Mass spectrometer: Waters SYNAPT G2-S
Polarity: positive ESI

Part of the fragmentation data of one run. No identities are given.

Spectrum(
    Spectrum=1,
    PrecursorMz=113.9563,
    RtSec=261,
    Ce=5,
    peak_list={72.9292: 100, 113.9537: 62}
)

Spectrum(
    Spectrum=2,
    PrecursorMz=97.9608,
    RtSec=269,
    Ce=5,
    peak_list={66.5445: 100}
)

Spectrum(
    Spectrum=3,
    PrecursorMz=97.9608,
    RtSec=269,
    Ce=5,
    peak_list={53.4638: 100}
)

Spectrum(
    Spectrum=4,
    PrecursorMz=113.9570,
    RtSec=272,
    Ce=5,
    peak_list={73.9297: 48, 74.9116: 100, 113.9584: 68}
)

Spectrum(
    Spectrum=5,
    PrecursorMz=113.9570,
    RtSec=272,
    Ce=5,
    peak_list={113.9556: 100}
)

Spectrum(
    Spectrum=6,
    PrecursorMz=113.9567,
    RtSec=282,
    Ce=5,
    peak_list={72.9303: 100, 96.9533: 55, 113.9571: 52}
)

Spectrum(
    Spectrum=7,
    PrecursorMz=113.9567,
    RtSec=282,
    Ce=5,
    peak_list={72.9299: 100, 81.9528: 95}
)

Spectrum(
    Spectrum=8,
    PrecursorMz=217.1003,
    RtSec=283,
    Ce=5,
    peak_list={77.0507: 74, 87.2546: 50, 100.3221: 100, 217.0965: 65}
)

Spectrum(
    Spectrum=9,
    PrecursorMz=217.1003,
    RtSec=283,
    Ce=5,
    peak_list={68.8439: 28, 70.9716: 34, 101.2947: 18, 133.2498: 17, 190.9455: 17, 217.1038: 100}
)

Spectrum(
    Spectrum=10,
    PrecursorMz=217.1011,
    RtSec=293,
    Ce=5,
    peak_list={113.9881: 16, 160.8949: 24, 170.1869: 24, 173.0419: 15, 197.9471: 12, 217.1029: 100}
)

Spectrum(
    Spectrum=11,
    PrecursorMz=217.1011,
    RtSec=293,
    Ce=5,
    peak_list={98.0074: 9, 119.0772: 10, 173.0428: 12, 177.9419: 17, 178.9053: 11, 214.0996: 9, 217.1016: 100}
)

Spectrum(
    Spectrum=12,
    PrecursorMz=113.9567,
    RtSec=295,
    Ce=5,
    peak_list={58.4158: 78, 58.7839: 100}
)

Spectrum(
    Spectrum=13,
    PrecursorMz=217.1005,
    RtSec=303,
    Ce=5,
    peak_list={129.0184: 35, 173.0456: 39, 181.7853: 24, 191.0318: 100, 201.0411: 30, 207.9450: 33, 217.1024: 76}
)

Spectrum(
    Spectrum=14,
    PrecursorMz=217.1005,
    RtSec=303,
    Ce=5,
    peak_list={112.9826: 21, 125.1012: 10, 161.9089: 34, 178.9391: 19, 217.1006: 100}
)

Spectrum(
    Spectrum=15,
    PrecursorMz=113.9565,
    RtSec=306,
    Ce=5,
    peak_list={53.0140: 26, 98.9530: 58, 110.1156: 51, 113.9566: 100}
)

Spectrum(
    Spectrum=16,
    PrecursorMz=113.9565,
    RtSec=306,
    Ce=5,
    peak_list={72.9306: 44, 84.8693: 76, 113.9583: 100}
)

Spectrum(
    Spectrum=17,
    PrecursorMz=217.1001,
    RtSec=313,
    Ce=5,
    peak_list={61.0217: 97, 78.0048: 67, 83.8935: 68, 143.0533: 100, 147.9498: 62, 170.9918: 50, 183.1039: 79, 217.0962: 47}
)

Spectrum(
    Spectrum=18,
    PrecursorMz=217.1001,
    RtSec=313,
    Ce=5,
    peak_list={130.9924: 26, 168.2016: 19, 171.0271: 21, 178.9020: 22, 202.8578: 25, 217.1031: 100}
)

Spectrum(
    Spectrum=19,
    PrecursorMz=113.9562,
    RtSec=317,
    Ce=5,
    peak_list={72.9291: 100, 96.7793: 18, 96.9545: 12, 99.8094: 25, 113.9576: 29}
)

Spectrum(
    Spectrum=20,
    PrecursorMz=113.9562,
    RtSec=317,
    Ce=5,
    peak_list={96.9541: 51, 113.9551: 100}
)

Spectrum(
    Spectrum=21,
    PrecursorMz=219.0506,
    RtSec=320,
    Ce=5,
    peak_list={55.0746: 70, 96.9883: 100, 123.8476: 75, 142.9769: 80, 163.0922: 90}
)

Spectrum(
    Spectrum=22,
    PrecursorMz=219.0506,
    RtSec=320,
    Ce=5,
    peak_list={77.0309: 30, 138.0711: 64, 138.9544: 28, 155.9692: 25, 160.9528: 54, 167.9389: 22, 171.0283: 25, 186.8905: 48, 219.0513: 100}
)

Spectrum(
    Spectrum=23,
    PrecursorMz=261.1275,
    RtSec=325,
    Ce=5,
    peak_list={140.9261: 44, 163.9961: 50, 170.9371: 47, 178.9594: 44, 252.2423: 41, 261.1284: 100}
)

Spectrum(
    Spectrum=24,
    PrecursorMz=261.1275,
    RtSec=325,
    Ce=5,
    peak_list={57.5729: 17, 69.6820: 23, 87.0272: 37, 158.6594: 34, 188.5180: 23, 207.8874: 100}
)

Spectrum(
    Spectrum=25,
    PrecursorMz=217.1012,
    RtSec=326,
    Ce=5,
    peak_list={93.9782: 32, 112.9827: 100, 116.8637: 36, 130.9172: 73, 173.0396: 36, 214.8056: 43, 217.1019: 55}
)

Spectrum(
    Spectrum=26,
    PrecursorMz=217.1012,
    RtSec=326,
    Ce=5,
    peak_list={173.0396: 33, 177.9561: 54, 217.0983: 100}
)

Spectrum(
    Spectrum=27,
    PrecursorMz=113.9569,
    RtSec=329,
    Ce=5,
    peak_list={67.5412: 31, 113.9584: 100}
)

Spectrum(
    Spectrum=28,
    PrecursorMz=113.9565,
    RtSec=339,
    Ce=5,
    peak_list={62.6754: 93, 72.7324: 87, 74.4301: 42, 74.8611: 35, 101.5446: 82, 107.9945: 100}
)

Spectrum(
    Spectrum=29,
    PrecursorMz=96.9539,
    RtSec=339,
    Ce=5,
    peak_list={87.3089: 100}
)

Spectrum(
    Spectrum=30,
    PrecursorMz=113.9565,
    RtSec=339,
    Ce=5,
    peak_list={96.9537: 100, 98.9550: 40, 113.9569: 62}
)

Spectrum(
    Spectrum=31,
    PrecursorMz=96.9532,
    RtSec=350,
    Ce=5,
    peak_list={62.8841: 53, 63.1522: 100}
)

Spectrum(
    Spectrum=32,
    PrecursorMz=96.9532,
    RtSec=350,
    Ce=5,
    peak_list={92.5288: 100}
)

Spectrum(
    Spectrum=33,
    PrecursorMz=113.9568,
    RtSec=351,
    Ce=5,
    peak_list={67.2855: 97, 69.7787: 100, 99.1552: 53}
)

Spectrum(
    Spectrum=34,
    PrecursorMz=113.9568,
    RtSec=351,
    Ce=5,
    peak_list={62.5212: 34, 67.2533: 82, 72.9302: 100}
)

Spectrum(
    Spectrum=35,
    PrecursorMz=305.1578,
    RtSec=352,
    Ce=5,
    peak_list={123.1277: 83, 129.9977: 100, 184.9573: 83, 248.8982: 83, 305.1603: 70}
)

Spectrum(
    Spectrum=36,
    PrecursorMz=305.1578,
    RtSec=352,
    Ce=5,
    peak_list={58.9577: 32, 128.8637: 19, 242.7312: 13, 305.1594: 100}
)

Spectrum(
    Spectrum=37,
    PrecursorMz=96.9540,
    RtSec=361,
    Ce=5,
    peak_list={54.2811: 30, 61.7455: 72, 74.0152: 33, 81.7523: 35, 90.0197: 100}
)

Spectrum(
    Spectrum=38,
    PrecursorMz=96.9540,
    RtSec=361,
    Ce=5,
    peak_list={53.7516: 100, 68.3474: 19}
)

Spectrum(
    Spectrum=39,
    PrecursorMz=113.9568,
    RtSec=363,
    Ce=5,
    peak_list={58.8979: 100}
)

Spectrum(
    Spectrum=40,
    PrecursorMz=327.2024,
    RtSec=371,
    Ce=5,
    peak_list={170.0507: 34, 186.9768: 36, 194.0151: 100, 206.1617: 52, 308.1173: 45}
)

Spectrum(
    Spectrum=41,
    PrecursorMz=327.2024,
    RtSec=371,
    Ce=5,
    peak_list={238.1324: 73, 255.0744: 100, 275.7879: 81}
)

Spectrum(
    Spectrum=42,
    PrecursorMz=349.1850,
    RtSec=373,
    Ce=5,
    peak_list={165.8964: 33, 236.2567: 49, 248.9229: 35, 258.8271: 72, 283.7064: 39, 296.9145: 42, 322.2565: 42, 349.1873: 100}
)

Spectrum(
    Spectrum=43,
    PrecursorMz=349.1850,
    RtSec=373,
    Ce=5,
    peak_list={184.0214: 38, 210.9487: 8, 210.9947: 12, 349.1825: 100}
)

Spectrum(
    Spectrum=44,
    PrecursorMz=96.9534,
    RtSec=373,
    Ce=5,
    peak_list={85.9198: 100}
)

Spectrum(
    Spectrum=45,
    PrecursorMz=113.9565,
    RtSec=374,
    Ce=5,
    peak_list={66.8227: 59, 73.3148: 64, 73.9283: 43, 91.4413: 77, 107.2825: 48, 113.9556: 100}
)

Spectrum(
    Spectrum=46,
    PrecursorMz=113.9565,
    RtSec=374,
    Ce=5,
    peak_list={52.7558: 53, 63.6988: 65, 92.5230: 47, 98.9559: 100}
)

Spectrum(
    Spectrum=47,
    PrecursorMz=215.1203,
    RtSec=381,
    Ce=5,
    peak_list={110.9451: 55, 144.1342: 29, 150.9760: 100, 186.9096: 31, 215.1196: 67}
)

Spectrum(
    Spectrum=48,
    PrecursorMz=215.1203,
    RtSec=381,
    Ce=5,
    peak_list={172.9305: 59, 177.7755: 76, 215.1216: 100}
)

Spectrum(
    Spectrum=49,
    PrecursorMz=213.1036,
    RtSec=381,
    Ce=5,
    peak_list={70.9190: 31, 107.9414: 31, 112.9523: 69, 181.0632: 78, 184.8247: 39, 188.0137: 100, 213.1047: 69}
)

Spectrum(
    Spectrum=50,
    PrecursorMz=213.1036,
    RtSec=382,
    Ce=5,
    peak_list={186.9154: 28, 188.3950: 100, 191.8360: 28}
)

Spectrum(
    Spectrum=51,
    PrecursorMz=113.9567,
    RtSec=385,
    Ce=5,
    peak_list={61.0699: 44, 72.9314: 100, 78.8701: 100, 81.9787: 71, 100.9568: 56, 113.9551: 85}
)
